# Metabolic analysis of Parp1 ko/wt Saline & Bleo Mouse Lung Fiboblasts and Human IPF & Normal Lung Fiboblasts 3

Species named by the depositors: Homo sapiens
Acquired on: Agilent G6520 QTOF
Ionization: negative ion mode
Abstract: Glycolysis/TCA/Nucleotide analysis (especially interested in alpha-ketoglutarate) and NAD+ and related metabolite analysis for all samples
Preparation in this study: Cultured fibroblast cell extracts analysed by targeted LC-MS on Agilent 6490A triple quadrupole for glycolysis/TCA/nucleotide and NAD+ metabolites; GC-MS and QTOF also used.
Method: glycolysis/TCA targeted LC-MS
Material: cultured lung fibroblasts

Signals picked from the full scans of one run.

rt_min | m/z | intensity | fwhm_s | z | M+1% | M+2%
27.10 | 470.254 | 1.3e3 | 69 | - | - | -
27.13 | 235.180 | 2.3e3 | 108 | - | - | -
27.13 | 265.147 | 1.8e3 | 15 | - | - | -
27.13 | 255.823 | 1.5e3 | 13 | - | - | -
27.15 | 241.216 | 4.8e3 | 106 | - | - | -
27.15 | 487.282 | 1.9e3 | 55 | - | - | -
27.15 | 253.216 | 1.9e3 | 27 | - | - | -
27.15 | 297.151 | 1.8e3 | 24 | - | - | -
27.16 | 227.201 | 1.7e3 | 52 | - | - | -
27.16 | 305.021 | 1.2e3 | 11 | - | - | -
27.16 | 279.162 | 1.1e3 | 24 | - | - | -
27.18 | 311.168 | 6.0e3 | 38 | 1 | 28 | 10
27.19 | 256.236 | 3.7e3 | 197 | - | - | -
27.19 | 174.958 | 1.6e3 | 15 | - | - | -
27.24 | 284.266 | 1.4e3 | 53 | - | - | -
27.24 | 255.821 | 1.3e3 | 39 | - | - | -
27.29 | 896.016 | 4.7e3 | 4 | - | - | -
27.29 | 807.988 | 2.4e3 | 13 | - | - | -
27.29 | 1176.233 | 2.0e3 | 35 | 1 | 37 | -
27.29 | 728.995 | 1.2e3 | 8 | - | - | -
27.31 | 115.075 | 1.1e3 | 36 | - | - | -
27.33 | 274.051 | 1.1e3 | 53 | - | - | -
27.46 | 253.216 | 1.5e3 | 21 | - | - | -
27.56 | 581.955 | 1.3e3 | 31 | - | - | -
27.66 | 983.987 | 1.2e3 | 8 | - | - | -
27.69 | 157.122 | 2.1e3 | 56 | - | - | -
27.74 | 959.984 | 1.8e3 | 10 | - | - | -
27.91 | 208.071 | 1.5e3 | 70 | - | - | -
27.96 | 284.266 | 1.1e3 | 25 | - | - | -
27.97 | 959.985 | 1.7e3 | 9 | - | - | -
27.97 | 984.001 | 1.4e3 | 68 | - | - | -
28.01 | 265.146 | 1.2e3 | 81 | - | - | -
28.02 | 263.052 | 1.2e3 | 56 | - | - | -
28.06 | 171.101 | 1.2e3 | 77 | - | - | -
28.07 | 208.073 | 1.3e3 | 10 | - | - | -
28.14 | 115.076 | 1.3e3 | 43 | - | - | -
28.27 | 248.044 | 1.6e3 | 56 | - | - | -
28.27 | 171.133 | 1.2e3 | 7 | - | - | -
28.32 | 193.053 | 2.0e3 | 101 | - | - | -
28.34 | 176.042 | 1.7e3 | 9 | - | - | -
28.40 | 136.929 | 1.2e3 | 5 | - | - | -
28.42 | 157.122 | 2.5e3 | 63 | - | - | -
28.42 | 325.016 | 1.1e3 | 55 | - | - | -
28.49 | 193.056 | 1.5e3 | 5 | - | - | -
28.50 | 174.954 | 1.3e3 | 31 | - | - | -
28.59 | 996.010 | 2.2e5 | 4 | 1 | 21 | 4
28.59 | 805.984 | 9.2e4 | 7 | - | - | -
28.59 | 1040.037 | 6.1e4 | 4 | 1 | 25 | 5
28.59 | 727.992 | 1.6e4 | 4 | 1 | 17 | -
28.59 | 141.016 | 1.0e4 | 21 | 1 | 6 | -
28.59 | 896.017 | 6.3e3 | 4 | 1 | 22 | -
28.59 | 827.986 | 5.2e3 | 4 | 1 | 15 | -
28.59 | 691.973 | 3.4e3 | 6 | 1 | 20 | 40
28.59 | 1176.235 | 3.2e3 | 4 | 1 | 30 | -
28.59 | 983.995 | 3.0e3 | 6 | - | - | -
28.59 | 581.957 | 3.0e3 | 4 | - | - | -
28.59 | 959.979 | 2.9e3 | 19 | - | - | -
28.59 | 605.996 | 2.7e3 | 12 | - | - | -
28.59 | 171.137 | 2.0e3 | 57 | - | - | -
28.59 | 151.054 | 1.9e3 | 6 | - | - | -
28.59 | 253.216 | 1.9e3 | 174 | - | - | -
28.59 | 908.051 | 1.8e3 | 45 | - | - | -
28.59 | 941.001 | 1.8e3 | 4 | - | - | -
28.59 | 1046.008 | 1.7e3 | 6 | - | - | -
28.59 | 1034.990 | 1.5e3 | 228 | - | - | -
28.59 | 796.019 | 1.4e3 | 5 | - | - | -
28.59 | 978.973 | 1.4e3 | 7 | - | - | -
28.59 | 1008.003 | 1.3e3 | 31 | - | - | -
28.59 | 357.931 | 1.3e3 | 12 | - | - | -
28.59 | 1031.015 | 1.2e3 | 43 | - | - | -
28.59 | 345.013 | 1.1e3 | 13 | - | - | -
28.59 | 715.977 | 1.1e3 | 9 | - | - | -
28.60 | 116.971 | 1.4e3 | 65 | - | - | -
28.62 | 143.107 | 1.3e3 | 83 | - | - | -
28.67 | 297.152 | 1.1e3 | 51 | - | - | -
28.72 | 248.044 | 1.7e3 | 31 | - | - | -
28.72 | 263.053 | 1.5e3 | 34 | - | - | -
28.77 | 286.911 | 1.3e3 | 70 | - | - | -
28.82 | 345.085 | 1.2e3 | 16 | - | - | -
28.85 | 248.046 | 1.5e3 | 9 | - | - | -
28.87 | 232.924 | 2.2e3 | 94 | - | - | -
28.92 | 136.930 | 1.2e3 | 8 | - | - | -
28.94 | 285.099 | 2.9e3 | 174 | - | - | -
28.94 | 171.101 | 1.1e3 | 50 | - | - | -
28.97 | 249.035 | 4.9e3 | 126 | - | - | -
29.02 | 265.148 | 1.2e3 | 15 | - | - | -
29.05 | 293.177 | 1.6e3 | 113 | - | - | -
29.08 | 193.053 | 2.0e3 | 105 | 1 | 21 | -
29.18 | 263.051 | 1.4e3 | 18 | - | - | -
29.20 | 143.105 | 1.2e3 | 8 | - | - | -
29.27 | 248.043 | 2.0e3 | 93 | - | - | -
29.30 | 208.070 | 1.7e3 | 88 | - | - | -
29.30 | 115.076 | 1.5e3 | 79 | - | - | -
29.30 | 265.148 | 1.2e3 | 22 | - | - | -
29.40 | 227.201 | 1.8e3 | 140 | - | - | -
29.42 | 345.087 | 1.1e3 | 55 | - | - | -
29.43 | 195.905 | 1.1e3 | 41 | - | - | -
29.45 | 116.970 | 1.5e3 | 25 | - | - | -
29.45 | 807.993 | 1.1e3 | 8 | - | - | -
29.47 | 281.246 | 1.2e3 | 28 | - | - | -
29.47 | 1008.001 | 1.1e3 | 84 | - | - | -
29.55 | 143.108 | 1.2e3 | 22 | - | - | -
29.58 | 293.176 | 1.2e3 | 61 | - | - | -
29.66 | 129.091 | 1.2e3 | 89 | - | - | -
29.73 | 263.054 | 1.7e3 | 16 | - | - | -
29.81 | 151.052 | 1.1e3 | 9 | - | - | -
29.83 | 265.146 | 1.4e3 | 47 | - | - | -
29.86 | 116.971 | 1.5e3 | 45 | - | - | -
29.86 | 281.248 | 1.1e3 | 23 | - | - | -
29.88 | 136.932 | 1.1e3 | 21 | - | - | -
29.90 | 284.270 | 1.3e3 | 5 | - | - | -
29.95 | 286.913 | 1.1e3 | 5 | - | - | -
29.96 | 263.052 | 1.7e3 | 20 | - | - | -
30.01 | 286.909 | 1.2e3 | 17 | - | - | -
30.06 | 281.248 | 1.1e3 | 32 | - | - | -
30.08 | 171.102 | 1.2e3 | 65 | - | - | -
30.11 | 274.051 | 1.4e3 | 145 | - | - | -
30.14 | 285.099 | 3.0e3 | 44 | - | - | -
30.18 | 293.179 | 1.1e3 | 15 | - | - | -
30.21 | 235.181 | 1.3e3 | 24 | - | - | -
30.26 | 941.002 | 1.4e3 | 98 | - | - | -
30.34 | 176.044 | 2.1e3 | 271 | - | - | -
30.38 | 263.052 | 1.3e3 | 26 | - | - | -
30.43 | 227.201 | 1.9e3 | 163 | - | - | -
30.43 | 208.071 | 1.7e3 | 108 | - | - | -
30.44 | 256.235 | 2.8e3 | 22 | - | - | -
30.48 | 232.922 | 1.2e3 | 6 | - | - | -
30.51 | 143.106 | 1.3e3 | 65 | - | - | -
30.56 | 274.051 | 1.5e3 | 61 | - | - | -
30.58 | 136.931 | 1.3e3 | 11 | - | - | -
30.63 | 263.053 | 1.4e3 | 15 | - | - | -
30.63 | 325.018 | 1.1e3 | 21 | - | - | -
30.71 | 116.971 | 1.3e3 | 15 | - | - | -
30.74 | 248.043 | 2.0e3 | 69 | - | - | -
30.82 | 208.073 | 1.3e3 | 17 | - | - | -
30.89 | 241.217 | 2.3e3 | 93 | - | - | -
30.97 | 258.920 | 1.1e3 | 42 | - | - | -
31.01 | 1008.000 | 1.3e3 | 38 | - | - | -
31.06 | 693.971 | 1.1e3 | 81 | - | - | -
31.12 | 210.929 | 1.8e3 | 9 | - | - | -
31.12 | 121.034 | 1.1e3 | 68 | - | - | -
31.17 | 232.923 | 1.3e3 | 31 | - | - | -
31.21 | 253.216 | 1.4e3 | 25 | - | - | -
31.26 | 235.180 | 1.3e3 | 69 | - | - | -
31.37 | 171.101 | 1.2e3 | 175 | - | - | -
31.47 | 258.921 | 1.1e3 | 10 | - | - | -
31.50 | 248.042 | 1.7e3 | 26 | - | - | -
31.55 | 281.247 | 1.3e3 | 112 | - | - | -
31.55 | 195.904 | 1.1e3 | 54 | - | - | -
31.59 | 176.989 | 1.2e3 | 29 | - | - | -
31.60 | 983.997 | 2.4e3 | 86 | - | - | -
31.60 | 856.980 | 1.7e3 | 74 | - | - | -
31.64 | 435.082 | 1.1e3 | 66 | - | - | -
31.69 | 274.051 | 1.4e3 | 20 | - | - | -
31.89 | 935.965 | 1.7e3 | 7 | - | - | -
31.89 | 715.972 | 1.6e3 | 8 | - | - | -
31.89 | 897.020 | 1.3e3 | 5 | - | - | -
31.89 | 978.976 | 1.1e3 | 114 | - | - | -
31.93 | 208.071 | 1.7e3 | 177 | - | - | -
32.00 | 284.266 | 1.6e3 | 147 | - | - | -
32.00 | 253.216 | 1.3e3 | 33 | - | - | -
32.00 | 345.089 | 1.2e3 | 67 | - | - | -
32.02 | 248.045 | 1.8e3 | 11 | - | - | -
32.02 | 856.975 | 1.3e3 | 10 | - | - | -
32.03 | 210.932 | 1.6e3 | 80 | - | - | -
32.03 | 121.034 | 1.3e3 | 42 | - | - | -
32.05 | 177.039 | 1.1e3 | 40 | - | - | -
32.12 | 171.137 | 1.6e3 | 25 | - | - | -
32.17 | 1007.999 | 1.2e3 | 74 | - | - | -
32.18 | 176.991 | 1.2e3 | 6 | - | - | -
32.37 | 253.218 | 1.2e3 | 24 | - | - | -
32.50 | 121.032 | 1.1e3 | 76 | - | - | -
32.53 | 235.180 | 1.2e3 | 186 | - | - | -
32.56 | 248.042 | 2.1e3 | 60 | - | - | -
32.66 | 116.968 | 1.2e3 | 10 | - | - | -
32.70 | 171.137 | 1.6e3 | 47 | - | - | -
32.81 | 1007.993 | 1.1e3 | 22 | - | - | -
32.86 | 195.905 | 1.2e3 | 54 | - | - | -
32.96 | 345.088 | 1.3e3 | 17 | - | - | -
33.01 | 227.201 | 1.7e3 | 104 | - | - | -
33.18 | 715.973 | 1.1e3 | 71 | - | - | -
33.28 | 210.933 | 1.4e3 | 13 | - | - | -
33.31 | 271.084 | 1.1e3 | 96 | - | - | -
33.34 | 274.051 | 1.6e3 | 114 | - | - | -
33.34 | 253.216 | 1.3e3 | 126 | - | - | -
33.34 | 1008.003 | 1.2e3 | 59 | - | - | -
33.38 | 116.971 | 1.5e3 | 139 | - | - | -
33.61 | 305.019 | 1.3e3 | 26 | - | - | -
33.61 | 897.019 | 1.2e3 | 95 | - | - | -
33.96 | 248.043 | 2.0e3 | 81 | - | - | -
34.06 | 284.267 | 1.6e3 | 87 | - | - | -
34.06 | 999.016 | 1.1e3 | 24 | - | - | -
34.17 | 121.030 | 1.2e3 | 17 | - | - | -
34.24 | 217.002 | 3.3e3 | 61 | - | - | -
34.29 | 121.033 | 1.2e3 | 33 | - | - | -
34.34 | 1007.997 | 1.1e3 | 12 | - | - | -
34.59 | 263.052 | 1.8e3 | 247 | - | - | -
34.69 | 274.054 | 1.2e3 | 12 | - | - | -
34.74 | 253.214 | 1.1e3 | 7 | - | - | -
34.84 | 208.072 | 1.7e3 | 10 | - | - | -
